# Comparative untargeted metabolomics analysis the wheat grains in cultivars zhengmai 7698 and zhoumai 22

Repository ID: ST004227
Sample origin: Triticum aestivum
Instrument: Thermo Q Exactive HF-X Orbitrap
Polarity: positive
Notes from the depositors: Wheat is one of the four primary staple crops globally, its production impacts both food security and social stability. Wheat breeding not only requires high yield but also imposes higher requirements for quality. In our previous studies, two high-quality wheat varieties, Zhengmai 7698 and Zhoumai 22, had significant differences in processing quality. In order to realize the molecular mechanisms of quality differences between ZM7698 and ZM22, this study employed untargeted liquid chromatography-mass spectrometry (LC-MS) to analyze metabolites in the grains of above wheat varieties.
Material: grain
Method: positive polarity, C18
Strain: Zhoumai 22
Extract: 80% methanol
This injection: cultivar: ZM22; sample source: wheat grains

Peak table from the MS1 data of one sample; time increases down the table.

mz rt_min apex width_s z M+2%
701.3711 8.52 4.3e8 4 1 9
359.1718 8.52 3.7e7 5 2 -
274.2138 8.53 2.4e8 11 1 2
537.3029 8.53 2.1e8 5 1 6
252.2321 8.53 6.3e7 11 1 2
149.0120 8.57 1.2e8 10 - -
344.2557 8.66 9.1e7 5 1 3
490.2901 8.66 3.2e7 5 1 4
540.3055 8.68 2.6e8 5 1 6
518.3237 8.68 2.0e8 6 1 5
701.3706 8.70 1.6e9 5 1 10
359.1717 8.70 9.5e7 5 2 -
263.2368 8.70 4.9e7 5 1 -
355.2839 8.70 3.3e7 5 1 -
769.3586 8.71 3.2e7 5 1 10
228.2320 8.72 7.0e8 4 1 1
250.2138 8.72 5.0e8 4 1 1
262.2141 8.76 6.6e7 5 1 -
500.2744 8.77 8.6e7 5 1 4
337.2734 8.77 3.8e7 12 1 -
240.2321 8.77 3.7e7 5 1 -
478.2926 8.78 5.2e7 5 1 5
627.3346 8.78 5.0e7 6 1 9
375.2502 8.81 1.5e8 4 1 3
321.2398 8.82 6.7e7 5 1 2
483.2714 8.82 3.2e7 5 1 6
539.3182 8.84 5.6e8 5 1 6
149.0121 8.87 1.1e8 20 - -
447.2867 8.87 5.1e7 5 1 5
278.2476 8.88 1.6e8 8 1 2
300.2294 8.89 7.8e8 8 1 2
261.2212 8.89 3.9e7 15 1 -
325.2345 8.95 5.0e8 5 1 2
338.1999 8.95 8.1e7 6 1 2
276.2294 8.96 2.0e9 9 1 1
254.2475 8.96 1.1e9 9 1 2
237.2213 8.96 5.2e7 6 1 -
529.4701 8.96 3.6e7 5 1 -
219.2107 8.96 3.1e7 5 1 -
375.2499 8.97 8.6e8 5 1 3
353.2683 8.97 7.3e7 5 1 -
277.2143 8.97 3.3e7 4 1 -
516.3058 8.97 3.1e7 9 1 -
542.3210 8.98 6.8e8 5 1 6
522.2565 8.98 1.0e8 11 1 5
610.3087 8.98 4.9e7 5 1 7
279.6469 8.98 4.2e7 6 2 -
483.2478 8.98 3.6e7 6 1 -
184.0733 8.98 3.0e7 6 - -
500.2741 8.99 5.1e8 5 1 5
520.3392 8.99 4.9e8 5 1 5
478.2923 8.99 3.7e8 5 1 4
457.2321 8.99 4.6e7 5 1 -
629.4017 9.00 5.5e7 6 1 11
337.2733 9.02 6.6e7 7 1 -
539.3180 9.03 2.1e9 5 1 6
263.2368 9.03 6.4e7 5 1 -
355.2839 9.03 4.2e7 5 1 -
893.7198 9.03 3.7e7 35 1 -
544.2641 9.03 3.5e7 5 1 8
677.3710 9.04 2.3e8 5 1 9
278.1455 9.04 5.8e7 5 2 -
607.3060 9.04 3.5e7 5 1 6
601.2888 9.04 3.0e7 5 1 -
376.3184 9.05 3.0e7 6 1 -
306.2790 9.09 5.2e7 6 1 -
116.9861 9.10 5.4e7 11 - -
339.1576 9.11 5.3e7 6 1 4
531.2696 9.11 3.1e7 6 1 5
482.3239 9.14 3.4e7 6 1 -
226.9515 9.14 3.0e7 9 - -
504.3058 9.15 4.8e7 6 1 -
346.2712 9.17 7.8e8 5 1 3
351.2503 9.17 4.7e7 8 1 -
324.2895 9.18 1.8e8 4 1 2
264.2297 9.18 7.6e7 4 1 -
242.2477 9.19 1.4e8 5 1 -
483.2479 9.20 2.3e8 6 1 6
610.3088 9.20 2.1e8 7 1 6
279.6469 9.20 1.5e8 6 2 -
558.2955 9.20 3.3e7 5 1 10
542.3208 9.21 3.6e9 6 1 5
520.3391 9.21 2.8e9 6 1 5
1061.6534 9.21 1.9e8 3 1 18
1039.6715 9.21 1.4e8 4 1 19
539.8148 9.21 5.6e7 6 1 -
604.2919 9.21 5.4e7 9 1 6
1129.6408 9.21 4.6e7 3 1 16
801.9874 9.21 4.4e7 4 2 -
550.3038 9.22 3.9e7 6 2 -
104.1073 9.23 3.1e7 8 1 -
419.2748 9.25 4.6e7 6 2 -
703.3869 9.26 4.9e7 5 1 11
116.9861 9.28 3.3e7 4 - -
643.4716 9.31 3.4e7 10 1 12
302.2887 9.31 3.1e7 3 - -
581.5013 9.32 1.1e8 13 1 -
377.2658 9.33 7.6e8 4 1 3
799.5326 9.33 3.0e7 19 - -
476.2745 9.34 1.3e8 4 1 4
454.2926 9.34 9.3e7 5 1 -
498.2564 9.34 4.2e7 4 1 -
364.2156 9.35 2.3e8 14 - -
198.1854 9.35 7.0e7 12 1 -
184.1697 9.35 5.5e7 11 - -
224.2010 9.35 3.7e7 12 1 -
142.1226 9.35 3.0e7 12 1 -
280.2632 9.35 4.9e9 13 1 2
263.2367 9.35 1.2e9 13 1 2
245.2263 9.35 3.3e8 16 1 -
170.1540 9.35 3.8e7 13 - -
156.1383 9.35 3.4e7 12 1 -
302.2450 9.36 1.2e10 13 1 2
299.2370 9.36 6.4e7 11 2 -
370.2328 9.36 5.7e7 13 1 -
578.4928 9.36 3.6e7 9 2 -
559.5193 9.37 4.5e8 9 1 9
518.3215 9.37 2.5e8 6 1 -
496.3394 9.37 2.2e8 6 1 5
438.8648 9.37 5.3e7 10 2 -
210.1853 9.37 3.4e7 10 - -
515.3189 9.38 1.1e8 5 1 6
365.2194 9.38 4.8e7 13 - -
280.2777 9.38 5.5e7 4 - -
280.2451 9.38 3.7e7 11 - -
302.2131 9.39 3.1e7 4 1 -
531.2692 9.41 1.1e8 6 1 6
553.2511 9.41 8.4e7 7 1 7
339.2502 9.41 3.5e7 5 1 12
268.2634 9.43 9.0e7 8 1 -
457.2324 9.43 3.9e7 7 - -
290.2453 9.43 9.9e7 9 1 -
302.2289 9.45 3.9e7 3 - -
116.9861 9.45 3.2e7 6 - -
439.2367 9.48 8.9e7 7 1 -
377.2656 9.49 9.2e9 6 1 3
337.2735 9.49 2.4e8 6 1 3
374.2579 9.49 6.8e7 4 2 -
551.3960 9.49 3.5e7 4 2 -
782.5688 9.50 3.3e8 39 1 -
355.2841 9.50 2.2e8 5 1 4
445.2535 9.50 7.4e7 6 1 -
372.3107 9.50 4.9e7 5 1 -
677.4728 9.50 3.5e7 4 1 9
351.2207 9.50 3.3e7 6 1 -
323.1956 9.51 2.5e8 6 1 2
301.2139 9.51 4.3e7 5 - -
317.1789 9.52 4.0e7 6 1 -
804.5508 9.54 3.0e8 11 1 -
893.7201 9.54 5.6e7 9 1 20
322.2715 9.54 3.5e7 4 1 -
502.2903 9.55 3.4e7 5 1 -
116.9861 9.56 4.3e7 5 - -
544.3372 9.58 1.1e8 5 1 5
522.3554 9.58 6.2e7 5 1 5
872.5383 9.58 3.1e7 11 1 -
541.3345 9.59 8.9e7 4 1 4
267.6470 9.60 4.9e7 4 2 -
518.3211 9.61 2.3e9 6 1 5
459.2479 9.61 1.9e8 6 1 4
586.3090 9.61 1.4e8 6 1 6
1013.6537 9.61 4.8e7 4 1 19
496.3391 9.62 1.9e9 7 1 5
580.2920 9.62 4.0e7 8 1 6
515.3133 9.62 3.9e7 5 2 -
991.6719 9.64 9.7e7 4 1 16
395.2750 9.64 4.1e7 5 2 -
1277.9021 9.64 3.8e7 7 1 60
372.2420 9.65 4.0e7 8 1 -
595.4719 9.65 3.0e7 4 1 10
256.2632 9.66 9.6e9 5 1 1
533.5014 9.66 4.7e8 5 1 5
511.5196 9.66 4.1e8 4 1 7
278.2453 9.67 5.4e9 7 1 2
257.2602 9.67 3.0e7 5 - -
340.2159 9.67 8.9e7 7 1 -
617.5137 9.73 3.8e7 16 1 11
963.6009 9.74 3.4e8 9 1 18
116.9861 9.75 4.3e7 6 - -
226.9515 9.76 4.2e7 11 1 -
348.2871 9.77 1.1e8 4 1 -
893.7200 9.77 4.0e7 7 1 20
415.2366 9.81 5.1e7 3 1 -
421.2535 9.81 4.7e7 4 1 -
353.2657 9.82 4.1e9 5 1 3
544.3373 9.82 1.2e8 8 1 7
634.5379 9.82 1.1e8 5 1 10
331.2841 9.82 4.5e7 4 1 -
313.2736 9.83 1.3e8 5 1 -
282.2646 9.83 1.1e8 3 - -
304.2444 9.83 8.3e7 5 - -
135.1167 9.83 3.4e7 2 - -
142.1226 9.83 3.4e7 2 - -
466.3912 9.84 3.7e7 5 2 -
522.3553 9.85 5.1e8 6 1 6
184.1697 9.85 8.2e7 9 - -
304.2344 9.85 8.1e7 8 1 -
128.1071 9.85 4.3e7 4 - -
177.1639 9.86 3.0e7 9 - -
282.2789 9.86 1.8e10 11 1 2
265.2525 9.86 9.9e8 10 1 2
247.2420 9.86 5.1e8 9 1 3
226.2166 9.86 1.4e8 9 1 -
304.2401 9.86 1.4e8 10 - -
198.1854 9.86 1.1e8 9 1 -
170.1540 9.86 7.2e7 10 1 -
149.1326 9.86 5.5e7 8 1 -
135.1168 9.86 5.3e7 2 1 -
304.2994 9.86 4.1e7 4 - -
121.1014 9.86 3.5e7 9 - -
191.1795 9.86 3.4e7 8 1 -
212.2010 9.87 1.2e8 10 1 -
240.2323 9.87 1.0e8 9 - -
114.0916 9.87 3.9e7 9 - -
583.5275 9.87 3.4e7 6 - -
264.2688 9.87 3.1e7 9 - -
563.5505 9.87 4.0e9 9 1 8
304.2813 9.87 1.3e8 13 - -
582.5243 9.87 8.7e7 8 2 -
156.1384 9.87 5.9e7 9 1 -
305.2641 9.88 3.0e9 14 1 1
585.5326 9.88 5.9e8 12 1 -
142.1227 9.88 4.9e7 8 1 -
442.3903 9.88 3.9e7 9 - -
163.1481 9.88 3.9e7 9 1 -
240.2686 9.88 3.8e7 9 - -
304.2872 9.89 7.7e7 7 - -
304.2280 9.89 6.6e7 2 1 -
439.2221 9.91 3.1e7 5 1 -
441.8885 9.92 5.8e7 9 1 -
282.2449 9.92 4.3e7 3 - -
304.3074 9.92 3.1e7 5 - -
282.3211 9.93 3.2e7 5 1 -
647.5033 9.93 3.2e7 10 1 13
507.2695 9.93 8.8e7 7 1 -
282.3078 9.93 7.0e7 4 1 -
301.2526 9.93 4.7e7 10 2 -
282.3622 9.93 3.1e7 9 - -
587.5394 9.94 5.2e7 13 - -
366.2315 9.95 1.3e8 12 1 -
529.2512 9.95 5.0e7 7 1 -
304.2608 9.95 1.4e10 14 - -
397.2925 9.95 6.3e7 5 1 -
282.3150 9.95 5.6e7 2 - -
372.2486 9.95 5.1e7 7 1 -
282.2349 9.95 3.9e7 3 - -
282.2645 9.97 7.2e7 3 - -
600.4662 10.00 6.8e7 5 1 8
319.1945 10.03 1.1e8 6 1 -
599.4345 10.03 5.7e7 5 1 10
695.4210 10.03 3.1e7 7 1 11
325.2111 10.04 1.2e9 7 1 2
351.2206 10.04 1.4e8 6 1 2
627.4335 10.04 1.1e8 6 1 9
335.2432 10.04 2.9e7 7 1 12
465.2977 10.05 4.4e7 5 1 -
303.2297 10.05 3.1e7 6 - -
379.2814 10.06 1.5e9 5 1 3
804.5512 10.06 1.3e8 10 1 -
806.5650 10.06 5.3e7 10 1 -
339.2895 10.06 3.2e7 5 1 -
893.7205 10.07 4.8e7 10 1 22
302.2456 10.07 3.3e7 31 - -
531.2611 10.07 3.0e7 4 1 -
393.1987 10.08 6.6e7 9 1 -
461.1864 10.09 4.6e7 6 1 3
292.2612 10.10 8.9e7 5 1 -
270.2793 10.10 8.7e7 5 1 -
777.5489 10.17 3.9e7 16 - -
559.5171 10.18 4.0e8 16 1 8
116.9862 10.18 3.8e7 39 - -
330.2766 10.19 3.0e8 9 1 3
537.5356 10.19 6.3e7 17 1 7
308.2948 10.20 6.2e7 9 1 2
323.2556 10.21 1.8e8 5 1 2
599.4283 10.25 1.3e8 9 1 8
367.2820 10.28 1.1e8 5 1 2
318.2768 10.29 9.8e7 6 1 2
296.2950 10.30 3.9e7 6 1 -
523.3607 10.37 4.0e7 7 1 -
643.5272 10.40 6.6e7 13 1 10
689.4961 10.40 2.9e7 6 1 10
615.4958 10.41 3.3e8 8 1 9
301.2113 10.41 3.2e8 5 1 2
369.1988 10.41 8.7e7 6 1 2
359.2468 10.41 8.1e7 7 1 2
327.2206 10.41 7.3e7 6 1 -
579.4337 10.41 5.4e7 5 1 6
786.6001 10.41 4.7e7 8 1 29
437.1861 10.41 4.5e7 8 1 -
808.5819 10.41 4.2e7 6 1 28
647.4210 10.41 3.0e7 6 1 8
449.3387 10.47 2.2e8 8 1 6
427.3570 10.47 9.9e7 5 1 5
871.5844 10.47 7.6e7 3 1 20
447.2863 10.48 2.2e9 6 1 5
425.3047 10.48 2.2e8 5 1 5
167.0703 10.48 3.5e7 5 1 -
445.2713 10.51 4.5e7 9 1 -
589.5641 10.53 1.6e8 5 1 9
567.5822 10.53 8.3e7 4 1 9
465.3339 10.53 4.3e7 6 1 -
368.2473 10.53 3.2e7 5 1 -
341.3052 10.53 3.0e7 5 1 -
306.2765 10.54 2.9e9 6 1 2
284.2946 10.54 2.9e9 5 1 2
437.2045 10.58 3.7e7 8 1 -
413.2659 10.60 3.1e8 6 1 4
327.2268 10.61 4.7e8 5 1 2
546.3530 10.61 8.1e7 6 1 6
524.3712 10.61 7.8e7 7 1 5
631.4650 10.61 4.5e7 5 1 10
353.2363 10.62 7.6e7 5 1 2
395.2144 10.62 7.2e7 6 1 3
463.2018 10.63 4.8e7 8 1 -
935.7316 10.63 3.1e7 13 1 -
435.3597 10.64 5.9e7 6 1 5
443.2683 10.69 4.6e7 7 1 -
739.6057 10.69 3.9e7 4 1 16
413.3778 10.69 3.4e7 10 1 -
381.2971 10.70 5.2e9 5 1 3
341.3050 10.70 1.8e8 5 1 3
359.3154 10.70 7.5e7 5 1 -
449.2852 10.70 7.1e7 6 1 -
393.2972 10.71 5.1e8 10 1 3
690.6006 10.71 9.9e7 5 1 12
780.5536 10.71 9.8e7 15 1 -
310.3102 10.72 4.0e9 6 1 2
332.2921 10.73 6.3e9 8 1 3
619.6134 10.73 5.0e8 5 1 10
293.2839 10.73 2.1e8 6 1 3
275.2734 10.73 7.3e7 6 1 -
641.5955 10.73 1.7e8 6 1 10
394.2629 10.73 5.2e7 8 1 -
400.2800 10.74 4.8e7 8 1 -
332.3156 10.79 3.7e7 9 - -
425.3235 10.80 4.4e7 5 1 -
802.5356 10.83 4.4e7 19 - -
647.3635 10.84 4.1e7 7 1 10
615.4959 10.87 1.9e8 11 1 -
435.2870 10.87 7.0e7 5 1 5
619.5274 10.87 3.6e7 16 1 -
449.3391 10.92 5.1e7 5 1 5
803.5668 10.97 5.4e7 11 1 17
463.3182 10.97 5.3e7 5 1 6
685.4350 11.01 1.3e9 9 1 12
663.4535 11.01 4.7e8 9 1 11
1347.8824 11.01 1.7e8 6 1 44
701.4092 11.01 6.0e7 9 1 15
607.3910 11.01 4.9e7 8 1 8
740.5222 11.03 9.4e7 7 1 14
762.5041 11.03 8.8e7 8 1 13
599.5031 11.04 5.1e7 8 1 -
447.2869 11.05 5.5e7 6 1 -
1301.9426 11.06 3.0e7 6 1 41
939.6013 11.07 2.4e8 9 1 17
351.2869 11.09 3.9e7 5 1 -
639.4958 11.12 3.5e8 9 1 -
979.5963 11.12 3.2e7 7 1 20
226.9515 11.13 9.5e7 44 1 -
736.5333 11.14 3.9e7 6 1 11
961.5857 11.21 1.1e8 6 1 19
671.4857 11.22 1.0e8 6 1 -
891.7047 11.24 9.9e7 18 1 -
801.5483 11.25 6.7e8 8 1 14
617.5134 11.25 6.0e7 13 1 -
329.2426 11.27 5.3e7 5 1 -
641.5086 11.30 5.8e7 12 - -
673.5012 11.35 2.7e8 5 1 10
587.5485 11.39 3.3e8 11 1 8
334.3079 11.39 2.0e8 5 1 2
312.3260 11.39 2.0e8 5 1 2
565.5667 11.39 6.6e7 12 1 9
619.5271 11.40 3.8e7 19 - -
965.6172 11.46 4.4e7 9 1 -
637.4802 11.46 3.8e7 9 1 -
762.5044 11.46 3.3e7 8 1 -
780.5512 11.47 8.6e7 11 1 -
133.0346 11.49 1.2e8 13 - -
306.2791 11.49 3.5e7 11 1 -
758.5693 11.52 3.2e8 12 1 12
103.0070 11.54 7.4e7 5 - -
893.7198 11.55 1.1e8 29 1 21
134.9965 11.56 1.3e8 5 - -
778.4694 11.57 4.8e7 20 - -
360.3233 11.58 4.9e8 6 1 3
338.3416 11.58 2.2e8 5 1 3
422.2940 11.58 1.6e8 6 1 4
398.7618 11.62 1.6e8 16 2 -
103.9785 11.63 3.7e7 8 - -
117.9895 11.64 3.9e7 7 - -
431.7147 11.65 5.5e7 19 2 -
463.7409 11.65 3.5e7 16 2 -
149.0049 11.69 3.0e7 15 - -
246.9437 11.71 5.0e8 18 - -
278.9700 11.71 3.2e8 20 1 1
264.9545 11.71 9.7e7 18 - -
376.9018 11.71 7.8e7 18 1 -
214.9178 11.71 7.7e7 18 1 -
103.9785 11.71 5.0e7 6 - -
